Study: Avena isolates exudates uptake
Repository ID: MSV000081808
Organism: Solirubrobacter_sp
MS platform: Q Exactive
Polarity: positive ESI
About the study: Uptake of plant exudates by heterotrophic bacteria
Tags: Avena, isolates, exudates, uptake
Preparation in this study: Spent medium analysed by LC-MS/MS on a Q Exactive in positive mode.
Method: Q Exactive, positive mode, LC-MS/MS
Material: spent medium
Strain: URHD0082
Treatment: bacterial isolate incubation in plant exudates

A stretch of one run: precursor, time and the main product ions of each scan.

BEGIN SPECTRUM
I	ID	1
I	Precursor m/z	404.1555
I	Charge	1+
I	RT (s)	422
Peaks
193.087	100
211.097	70
91.055	42
137.060	14
369.119	9
141.019	4
194.090	4
END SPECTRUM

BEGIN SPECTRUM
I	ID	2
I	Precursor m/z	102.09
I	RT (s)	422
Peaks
74.097	100
59.062	87
58.066	45
102.092	44
84.082	26
72.082	18
60.045	6
60.065	5
END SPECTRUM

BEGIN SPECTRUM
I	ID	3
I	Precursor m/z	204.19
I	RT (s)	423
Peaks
204.187	100
102.092	60
103.095	46
62.061	32
149.024	21
63.065	6
161.060	6
57.071	4
124.121	4
50.920	3
147.121	3
85.066	3
86.069	3
104.097	3
END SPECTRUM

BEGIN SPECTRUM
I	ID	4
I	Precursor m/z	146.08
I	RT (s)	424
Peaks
86.061	100
123.965	20
121.967	14
END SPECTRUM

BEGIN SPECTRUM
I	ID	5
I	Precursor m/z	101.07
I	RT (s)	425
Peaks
59.061	100
74.097	30
58.066	12
84.082	9
101.072	6
60.046	5
72.082	5
END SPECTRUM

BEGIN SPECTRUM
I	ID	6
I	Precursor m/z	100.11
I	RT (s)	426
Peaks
59.061	100
83.086	41
55.055	16
100.113	15
60.046	6
END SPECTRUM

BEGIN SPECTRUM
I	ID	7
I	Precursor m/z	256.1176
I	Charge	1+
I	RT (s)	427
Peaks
60.045	100
256.118	36
90.056	11
END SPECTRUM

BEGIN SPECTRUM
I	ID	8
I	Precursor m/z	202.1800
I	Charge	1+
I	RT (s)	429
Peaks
202.181	100
102.092	20
62.061	7
85.066	1
146.118	1
123.117	1
END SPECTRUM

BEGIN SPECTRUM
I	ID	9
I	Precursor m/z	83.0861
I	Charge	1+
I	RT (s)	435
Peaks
55.055	100
83.087	14
53.003	7
END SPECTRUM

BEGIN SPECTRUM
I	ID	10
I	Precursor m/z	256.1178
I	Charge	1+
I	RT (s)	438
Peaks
60.045	100
256.119	31
90.056	11
END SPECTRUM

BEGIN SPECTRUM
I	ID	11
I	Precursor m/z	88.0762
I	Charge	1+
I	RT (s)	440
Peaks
88.077	100
70.066	27
72.082	10
72.045	4
56.050	2
71.061	1
END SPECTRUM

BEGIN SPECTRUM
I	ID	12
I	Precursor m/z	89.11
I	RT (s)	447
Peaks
72.082	100
70.066	24
72.045	18
END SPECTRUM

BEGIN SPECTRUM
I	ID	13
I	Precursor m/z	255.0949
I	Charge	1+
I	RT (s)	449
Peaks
255.096	100
142.048	41
60.046	23
154.048	19
98.985	10
232.071	6
250.082	6
90.056	3
56.966	2
END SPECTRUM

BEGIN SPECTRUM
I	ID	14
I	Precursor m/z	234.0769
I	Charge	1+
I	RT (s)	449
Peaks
234.078	100
144.994	98
112.074	29
174.050	8
135.022	5
120.066	4
62.983	4
159.002	4
172.176	4
221.150	4
END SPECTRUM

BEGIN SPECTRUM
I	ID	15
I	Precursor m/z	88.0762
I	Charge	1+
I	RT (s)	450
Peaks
88.077	100
70.066	28
72.082	23
72.045	5
END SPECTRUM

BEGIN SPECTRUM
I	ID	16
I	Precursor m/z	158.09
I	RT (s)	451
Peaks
111.082	100
114.073	73
85.075	31
116.973	30
140.080	24
58.066	13
152.970	13
100.094	12
129.092	10
148.963	7
116.987	6
131.996	5
END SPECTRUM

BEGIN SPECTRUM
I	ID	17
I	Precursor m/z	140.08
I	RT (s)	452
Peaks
111.082	100
116.987	74
98.976	71
134.997	56
74.097	9
56.966	8
140.081	7
END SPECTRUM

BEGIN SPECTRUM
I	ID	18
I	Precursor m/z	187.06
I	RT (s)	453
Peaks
187.058	100
88.022	35
104.993	6
83.086	5
169.097	3
142.069	1
END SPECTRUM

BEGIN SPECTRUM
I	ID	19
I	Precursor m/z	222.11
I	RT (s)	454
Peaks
222.114	100
178.123	34
119.050	13
58.066	13
116.986	6
158.014	6
140.002	5
98.976	2
135.045	2
163.039	2
134.997	2
END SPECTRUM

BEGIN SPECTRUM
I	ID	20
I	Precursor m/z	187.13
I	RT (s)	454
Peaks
187.127	100
88.022	89
104.993	15
83.086	9
142.070	4
END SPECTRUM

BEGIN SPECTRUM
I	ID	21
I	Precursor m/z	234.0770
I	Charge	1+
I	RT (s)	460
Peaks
144.994	100
234.077	90
112.074	30
END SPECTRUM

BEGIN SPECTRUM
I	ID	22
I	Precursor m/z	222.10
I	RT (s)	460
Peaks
178.123	100
58.066	51
119.050	38
136.062	24
163.040	8
158.013	8
98.976	6
116.987	5
END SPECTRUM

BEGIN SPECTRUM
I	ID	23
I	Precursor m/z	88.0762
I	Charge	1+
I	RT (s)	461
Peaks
88.077	100
70.066	27
72.082	13
72.045	4
END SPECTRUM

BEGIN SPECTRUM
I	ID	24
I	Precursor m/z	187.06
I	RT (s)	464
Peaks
187.058	100
88.022	13
104.993	2
83.086	2
142.069	1
END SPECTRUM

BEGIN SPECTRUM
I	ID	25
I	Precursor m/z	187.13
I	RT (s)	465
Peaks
187.127	100
88.022	83
104.993	17
83.086	13
142.070	4
END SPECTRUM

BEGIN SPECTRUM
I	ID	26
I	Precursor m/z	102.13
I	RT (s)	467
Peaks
102.129	100
59.061	25
74.098	13
74.061	6
58.066	5
56.051	3
72.082	2
60.045	1
60.065	1
84.082	1
END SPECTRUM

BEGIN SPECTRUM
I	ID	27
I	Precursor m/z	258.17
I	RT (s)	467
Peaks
258.171	100
58.066	71
123.118	17
59.069	5
73.907	4
80.047	4
62.922	4
END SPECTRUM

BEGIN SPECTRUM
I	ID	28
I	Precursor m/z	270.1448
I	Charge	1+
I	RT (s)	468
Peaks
270.146	100
224.140	21
182.130	17
228.135	14
252.136	10
212.097	4
167.120	3
104.052	3
110.072	3
202.777	3
109.020	2
65.054	2
END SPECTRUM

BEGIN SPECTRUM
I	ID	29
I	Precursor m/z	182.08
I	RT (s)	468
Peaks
182.081	100
98.976	17
116.987	15
134.997	10
100.051	4
END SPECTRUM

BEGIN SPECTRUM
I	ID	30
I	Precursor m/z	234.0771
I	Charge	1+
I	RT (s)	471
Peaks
144.994	100
234.078	85
112.074	35
152.033	4
END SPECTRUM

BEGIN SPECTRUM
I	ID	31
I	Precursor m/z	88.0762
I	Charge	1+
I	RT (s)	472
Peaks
88.077	100
70.066	28
72.082	11
72.045	4
END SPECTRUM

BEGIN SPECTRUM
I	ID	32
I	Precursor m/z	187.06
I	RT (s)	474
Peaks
187.058	100
88.022	28
83.087	4
104.993	3
END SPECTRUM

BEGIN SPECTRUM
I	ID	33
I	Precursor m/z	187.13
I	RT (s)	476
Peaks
88.022	100
187.127	98
104.993	12
83.087	11
END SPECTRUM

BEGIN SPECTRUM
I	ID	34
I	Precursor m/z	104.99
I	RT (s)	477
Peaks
70.066	100
60.082	97
58.066	91
88.077	87
53.040	46
79.055	45
62.930	38
68.890	34
63.018	32
END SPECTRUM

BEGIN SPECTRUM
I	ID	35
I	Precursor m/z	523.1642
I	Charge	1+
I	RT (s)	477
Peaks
523.167	100
377.109	24
359.096	4
505.149	4
329.065	4
101.942	3
295.334	3
75.985	3
57.076	3
84.091	3
END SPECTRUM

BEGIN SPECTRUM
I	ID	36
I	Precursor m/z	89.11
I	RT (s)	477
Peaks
72.082	100
70.066	51
72.045	38
71.070	5
END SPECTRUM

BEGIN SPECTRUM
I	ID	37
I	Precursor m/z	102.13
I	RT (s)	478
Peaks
102.129	100
59.062	28
74.098	13
58.066	6
74.061	5
60.045	2
72.082	1
60.065	1
END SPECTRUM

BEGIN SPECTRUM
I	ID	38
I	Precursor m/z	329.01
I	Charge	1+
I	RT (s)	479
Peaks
98.985	100
174.993	33
176.989	14
252.998	6
END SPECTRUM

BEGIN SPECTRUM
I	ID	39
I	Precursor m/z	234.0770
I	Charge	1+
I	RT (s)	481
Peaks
144.993	100
234.078	89
112.074	28
END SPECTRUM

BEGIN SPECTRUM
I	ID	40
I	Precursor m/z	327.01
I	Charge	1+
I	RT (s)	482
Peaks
98.985	100
174.993	51
251.000	19
125.980	4
END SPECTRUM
